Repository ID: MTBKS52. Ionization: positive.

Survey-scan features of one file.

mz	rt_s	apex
422.356	922	2.2e1
655.683	922	1.3e1
648.633	923	6.0e1
567.575	923	4.1e1
509.487	923	3.4e1
157.084	923	2.7e1
516.459	923	2.5e1
156.988	923	1.7e1
551.540	923	5.2e1
518.469	923	3.9e1
544.493	923	3.7e1
626.566	923	3.6e1
670.627	923	2.3e1
682.624	923	2.0e1
591.564	924	4.3e1
593.590	924	4.2e1
101.507	924	4.1e1
640.587	924	3.0e1
497.488	924	2.8e1
598.625	924	2.4e1
679.686	924	2.2e1
585.533	924	2.2e1
103.956	924	2.0e1
719.723	924	1.4e1
146.982	924	4.1e1
623.624	924	3.6e1
504.454	924	3.1e1
758.731	924	1.2e1
223.988	925	5.6e1
186.982	925	5.3e1
607.602	925	4.6e1
595.599	925	4.4e1
558.497	925	4.1e1
535.506	925	3.8e1
511.507	925	3.6e1
157.082	925	3.3e1
649.635	925	3.2e1
673.644	925	2.4e1
730.733	925	2.0e1
715.682	925	1.2e1
